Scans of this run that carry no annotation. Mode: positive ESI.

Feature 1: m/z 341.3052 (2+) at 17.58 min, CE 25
86.144/47,
95.086/90,
97.481/55,
116.502/47,
133.259/45,
188.570/43,
213.768/40,
261.220/41,
261.677/37,
299.260/82,
341.304/100,
355.937/40,
580.182/64,
580.273/86

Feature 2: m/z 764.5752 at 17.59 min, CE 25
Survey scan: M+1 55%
99.905/1,
102.128/100,
179.887/1,
273.756/1,
477.885/1,
710.445/1

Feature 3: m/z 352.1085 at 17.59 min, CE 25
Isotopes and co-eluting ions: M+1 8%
91.646/3,
97.480/7,
98.762/3,
102.128/100,
115.304/3,
118.718/3,
162.600/3,
219.438/3,
266.109/3

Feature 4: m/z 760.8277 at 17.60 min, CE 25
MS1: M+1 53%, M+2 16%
96.884/4,
97.862/3,
171.122/4,
184.074/56,
214.786/3,
278.970/5,
281.270/4,
311.099/4,
363.980/4,
626.213/4,
760.827/100

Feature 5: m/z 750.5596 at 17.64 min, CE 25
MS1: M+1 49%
85.679/3,
88.113/100,
97.482/20,
107.714/3,
110.720/3,
592.425/4

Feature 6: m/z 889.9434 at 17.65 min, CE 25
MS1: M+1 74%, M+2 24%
98.882/5,
229.984/3,
340.321/20,
368.353/29,
889.942/100

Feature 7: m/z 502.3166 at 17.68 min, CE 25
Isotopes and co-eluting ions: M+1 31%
88.113/100,
97.482/29,
384.401/9,
502.315/12

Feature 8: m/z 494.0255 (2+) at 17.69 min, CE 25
80.842/12,
97.480/33,
97.486/26,
118.298/11,
141.102/15,
226.937/13,
282.316/100,
295.572/14,
327.373/26,
331.847/18,
353.368/24,
456.981/24,
472.507/89,
473.004/33,
494.026/23,
565.638/27,
660.670/27,
705.727/54,
734.792/15,
847.797/14

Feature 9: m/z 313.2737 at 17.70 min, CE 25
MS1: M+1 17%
80.949/22,
81.071/28,
95.086/27,
109.102/17,
125.934/17,
144.019/17,
221.192/17,
271.226/36,
313.273/100

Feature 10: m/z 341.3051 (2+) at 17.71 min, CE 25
75.202/61,
82.878/57,
97.482/85,
131.589/64,
218.983/58,
269.754/66,
299.257/100,
341.306/84,
620.371/73,
650.219/70

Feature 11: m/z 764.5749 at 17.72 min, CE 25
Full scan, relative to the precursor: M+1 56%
76.096/1,
102.128/100,
117.978/1,
136.956/1,
331.245/1

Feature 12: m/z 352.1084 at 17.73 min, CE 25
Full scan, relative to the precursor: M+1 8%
83.483/1,
84.260/1,
97.480/6,
97.486/2,
102.128/100,
149.300/2,
150.276/1,
216.326/1

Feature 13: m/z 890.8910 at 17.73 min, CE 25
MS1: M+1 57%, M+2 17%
98.988/5,
102.107/1,
123.956/1,
165.791/1,
269.735/1,
274.149/1,
311.294/58,
328.151/1,
343.859/1,
497.137/2,
576.464/2,
606.619/29,
624.624/2,
802.820/2,
890.890/100

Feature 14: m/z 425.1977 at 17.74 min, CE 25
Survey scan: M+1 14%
83.854/18,
88.113/100,
97.482/24,
102.128/42

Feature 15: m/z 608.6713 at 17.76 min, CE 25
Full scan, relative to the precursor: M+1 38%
80.948/28,
82.928/23,
119.906/27,
230.199/29,
263.112/29,
282.316/68,
310.347/51,
419.413/29,
440.210/38,
492.551/100,
495.265/26,
496.271/88,
520.580/54,
608.668/65

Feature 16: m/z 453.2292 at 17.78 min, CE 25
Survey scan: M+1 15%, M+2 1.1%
97.480/3,
97.486/3,
102.128/100,
231.627/1,
311.383/2

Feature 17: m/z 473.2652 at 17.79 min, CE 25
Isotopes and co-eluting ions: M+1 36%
107.961/77,
112.915/81,
141.966/76,
303.101/100,
448.110/96

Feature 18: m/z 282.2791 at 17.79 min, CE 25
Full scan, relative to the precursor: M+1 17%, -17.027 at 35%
80.949/22,
83.086/15,
85.066/11,
95.086/10,
97.102/20,
114.092/11,
135.118/14,
214.975/11,
241.988/16,
247.243/20,
282.279/100

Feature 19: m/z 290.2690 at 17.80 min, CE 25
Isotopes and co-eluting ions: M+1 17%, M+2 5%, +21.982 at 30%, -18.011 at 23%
122.081/5,
193.154/3,
242.248/7,
290.267/100

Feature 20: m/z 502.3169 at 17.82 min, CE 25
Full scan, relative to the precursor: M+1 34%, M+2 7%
77.981/10,
88.113/100,
170.943/8,
262.031/7

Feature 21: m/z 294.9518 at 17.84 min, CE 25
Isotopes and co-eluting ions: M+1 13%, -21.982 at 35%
277.214/20,
294.951/100

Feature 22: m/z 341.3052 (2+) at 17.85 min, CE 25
95.086/100,
97.101/61,
97.481/81,
100.443/41,
107.399/43,
113.384/49,
129.170/47,
141.091/50,
164.920/42,
247.396/39,
299.257/100,
341.306/94,
444.326/46,
580.144/85,
580.239/91

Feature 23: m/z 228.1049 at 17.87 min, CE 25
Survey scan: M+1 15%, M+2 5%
81.070/2,
83.086/3,
95.086/5,
97.102/2,
109.102/4,
175.148/7,
186.058/5,
193.158/2,
228.105/100

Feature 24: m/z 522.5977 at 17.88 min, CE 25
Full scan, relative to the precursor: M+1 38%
88.704/2,
97.482/5,
135.582/2,
265.837/2,
522.598/100

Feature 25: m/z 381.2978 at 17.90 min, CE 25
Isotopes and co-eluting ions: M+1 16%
97.882/23,
101.014/24,
358.916/34,
381.297/100

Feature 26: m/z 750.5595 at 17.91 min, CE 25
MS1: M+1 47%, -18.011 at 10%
88.113/100,
307.023/4,
539.587/4,
704.448/4

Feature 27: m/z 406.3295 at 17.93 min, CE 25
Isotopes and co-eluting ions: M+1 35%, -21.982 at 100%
157.206/22,
220.055/23,
267.002/24,
360.323/91,
406.329/100

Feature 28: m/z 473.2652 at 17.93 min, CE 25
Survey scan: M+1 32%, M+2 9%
97.483/100,
222.360/83,
273.141/75,
371.192/73

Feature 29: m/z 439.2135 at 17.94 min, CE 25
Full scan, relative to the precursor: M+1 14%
88.113/54,
91.036/3,
102.128/100,
216.070/3

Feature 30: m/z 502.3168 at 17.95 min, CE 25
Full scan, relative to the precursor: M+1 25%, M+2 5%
75.811/9,
78.527/7,
88.113/100,
91.166/9,
97.479/10,
104.810/8,
108.992/9,
113.436/8,
121.254/10,
201.227/9,
257.571/9

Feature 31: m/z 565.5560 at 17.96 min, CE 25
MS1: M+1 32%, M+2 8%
83.025/19,
85.102/100,
229.049/20,
565.559/23

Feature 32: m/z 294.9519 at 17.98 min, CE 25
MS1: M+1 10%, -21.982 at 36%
95.085/20,
134.088/18,
229.998/33,
277.216/40,
294.953/100

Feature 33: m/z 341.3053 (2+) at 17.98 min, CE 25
77.200/28,
80.386/30,
81.071/39,
83.086/28,
91.172/28,
95.086/59,
97.482/54,
141.091/44,
146.913/28,
245.816/30,
299.260/42,
341.305/100

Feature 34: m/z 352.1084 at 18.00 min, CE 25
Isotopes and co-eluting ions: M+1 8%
90.105/3,
102.128/100,
279.265/3,
311.348/4

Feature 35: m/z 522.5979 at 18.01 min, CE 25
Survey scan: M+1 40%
97.480/4,
186.017/3,
196.400/3,
495.299/4,
522.598/100

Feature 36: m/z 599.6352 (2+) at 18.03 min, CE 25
97.480/6,
599.635/100,
606.412/4,
606.505/4,
810.121/4,
1051.022/4

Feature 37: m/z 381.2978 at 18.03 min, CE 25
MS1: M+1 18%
83.664/17,
88.330/16,
97.481/48,
102.793/15,
170.187/17,
343.061/21,
381.297/100

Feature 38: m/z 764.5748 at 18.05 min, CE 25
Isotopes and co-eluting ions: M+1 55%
76.811/1,
97.480/4,
97.486/3,
102.128/100,
120.561/1,
204.607/1,
393.461/1

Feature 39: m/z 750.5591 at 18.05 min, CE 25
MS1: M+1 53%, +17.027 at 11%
88.113/100,
193.098/2,
272.193/2,
306.176/2

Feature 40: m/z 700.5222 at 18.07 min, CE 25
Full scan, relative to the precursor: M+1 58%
138.917/8,
151.071/8,
160.907/8,
279.276/9,
360.744/10,
461.995/10,
700.522/100

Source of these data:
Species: Homo sapiens
Instrument: Thermo Q Exactive Orbitrap
This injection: blank injection
Strain: RCC4
Material: renal cancer cells
Medium: DMEM with 10% fetal bovine serum
Extract: methanol-chloroform lipid extraction
Method: positive ion mode
Genotype: control shRNA (shNC)
Data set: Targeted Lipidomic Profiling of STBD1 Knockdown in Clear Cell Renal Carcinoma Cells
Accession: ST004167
